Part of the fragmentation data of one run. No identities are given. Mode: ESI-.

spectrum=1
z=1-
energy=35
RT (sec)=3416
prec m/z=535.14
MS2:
267.04 100
END

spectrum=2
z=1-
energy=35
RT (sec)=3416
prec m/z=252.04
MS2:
131.98 14;
195.04 11;
196.07 12;
207.98 77;
209.10 10;
223.01 100;
223.99 73;
225.01 9;
251.94 36
END

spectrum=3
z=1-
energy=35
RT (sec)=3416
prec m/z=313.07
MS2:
243.93 3;
244.82 3;
253.75 4;
266.97 100;
268.57 5;
270.07 5;
297.09 10;
298.13 4
END

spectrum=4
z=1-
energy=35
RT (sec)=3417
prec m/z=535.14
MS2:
267.01 100
END

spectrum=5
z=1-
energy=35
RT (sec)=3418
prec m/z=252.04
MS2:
131.93 16;
195.01 11;
196.00 5;
208.01 81;
209.15 8;
222.98 100;
224.05 68;
225.08 5;
251.90 34
END

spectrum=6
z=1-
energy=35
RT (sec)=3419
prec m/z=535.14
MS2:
266.98 100
END

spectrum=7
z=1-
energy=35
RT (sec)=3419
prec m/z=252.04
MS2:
132.00 16;
195.04 11;
196.05 7;
208.02 68;
209.10 13;
222.99 100;
224.02 56;
225.06 6;
251.95 29
END

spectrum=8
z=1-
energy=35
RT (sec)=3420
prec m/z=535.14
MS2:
267.02 100
END

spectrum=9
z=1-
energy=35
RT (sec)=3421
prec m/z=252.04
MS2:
132.00 17;
195.18 12;
196.03 11;
208.01 75;
209.10 9;
223.00 100;
223.99 78;
224.91 11;
251.96 39
END

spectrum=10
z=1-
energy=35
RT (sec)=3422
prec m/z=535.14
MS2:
267.04 100
END

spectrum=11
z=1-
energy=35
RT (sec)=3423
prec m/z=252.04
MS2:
131.98 18;
194.95 14;
196.07 8;
207.96 66;
209.18 11;
223.00 100;
224.03 77;
225.08 10;
251.98 27
END

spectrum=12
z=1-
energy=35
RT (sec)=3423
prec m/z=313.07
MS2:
266.98 100;
268.45 4;
269.62 8;
296.95 4
END

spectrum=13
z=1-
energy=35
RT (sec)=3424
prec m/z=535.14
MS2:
267.04 100
END

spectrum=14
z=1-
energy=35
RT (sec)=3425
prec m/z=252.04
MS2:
131.95 14;
195.10 8;
196.06 8;
208.01 60;
209.03 11;
223.00 100;
224.01 59;
225.09 5;
252.01 30
END

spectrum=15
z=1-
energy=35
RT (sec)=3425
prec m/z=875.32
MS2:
625.74 5;
668.20 11;
710.00 25;
727.81 100;
828.70 85
END

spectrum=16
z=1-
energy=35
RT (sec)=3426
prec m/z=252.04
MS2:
131.93 16;
195.09 9;
196.16 5;
207.99 76;
209.06 11;
223.02 100;
223.98 66;
224.95 6;
252.01 31
END

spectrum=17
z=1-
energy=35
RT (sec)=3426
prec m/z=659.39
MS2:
599.34 100;
600.41 31
END

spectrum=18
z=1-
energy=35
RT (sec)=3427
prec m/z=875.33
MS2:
625.84 5;
668.19 11;
710.06 25;
727.81 100;
828.14 13;
828.82 77
END

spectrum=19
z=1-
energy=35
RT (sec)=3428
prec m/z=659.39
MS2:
599.28 100;
600.25 36;
613.06 3
END

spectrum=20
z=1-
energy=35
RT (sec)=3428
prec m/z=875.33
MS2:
625.92 3;
668.05 10;
710.16 20;
727.80 100;
828.01 10;
828.74 81
END

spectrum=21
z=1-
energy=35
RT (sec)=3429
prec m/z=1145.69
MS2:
480.75 13;
717.03 9;
835.16 14;
843.25 8;
966.08 6;
966.69 6;
981.45 5;
992.36 8;
1008.41 12;
1039.76 9;
1040.54 7;
1041.16 80;
1041.86 6;
1052.01 13;
1078.78 6;
1081.28 30;
1097.64 9;
1098.78 100;
1099.45 36;
1121.99 6;
1128.24 10;
1129.33 9
END

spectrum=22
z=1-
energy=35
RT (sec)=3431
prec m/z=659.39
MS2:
589.99 3;
599.30 100;
600.28 40
END

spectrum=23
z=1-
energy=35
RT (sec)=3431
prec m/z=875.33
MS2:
625.63 5;
668.19 13;
710.00 25;
727.82 100;
828.03 11;
828.80 71
END

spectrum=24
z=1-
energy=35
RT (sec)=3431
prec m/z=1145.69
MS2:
631.16 4;
727.83 5;
857.33 10;
968.92 10;
1041.17 100;
1051.49 6;
1077.65 8;
1081.25 24;
1087.42 9;
1091.37 6;
1098.01 21;
1099.02 39;
1100.75 7;
1112.40 4;
1121.66 5;
1126.64 15;
1129.07 4
END

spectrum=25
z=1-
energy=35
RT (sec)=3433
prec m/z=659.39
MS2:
599.34 100;
600.38 34
END

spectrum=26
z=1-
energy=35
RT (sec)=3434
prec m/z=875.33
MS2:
625.74 5;
668.15 9;
710.01 22;
727.79 100;
828.69 88
END

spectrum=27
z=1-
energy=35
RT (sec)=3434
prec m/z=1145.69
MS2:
584.06 4;
698.10 8;
704.84 6;
857.43 12;
903.34 4;
936.70 4;
970.77 3;
971.52 3;
1041.18 100;
1054.49 7;
1069.39 10;
1072.84 5;
1075.92 5;
1078.28 13;
1081.40 14;
1084.33 5;
1097.14 16;
1098.29 33;
1099.18 28;
1099.95 7;
1107.85 9;
1125.95 10
END

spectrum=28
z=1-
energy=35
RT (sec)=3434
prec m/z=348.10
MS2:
206.95 90;
208.09 3;
278.96 3;
290.86 32;
304.00 100;
305.09 7
END

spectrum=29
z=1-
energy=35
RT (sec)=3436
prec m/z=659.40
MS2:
599.29 100;
600.25 36
END

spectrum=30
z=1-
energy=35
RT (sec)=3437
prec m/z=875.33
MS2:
625.77 6;
668.06 8;
709.99 20;
727.79 100;
828.10 7;
828.89 78
END

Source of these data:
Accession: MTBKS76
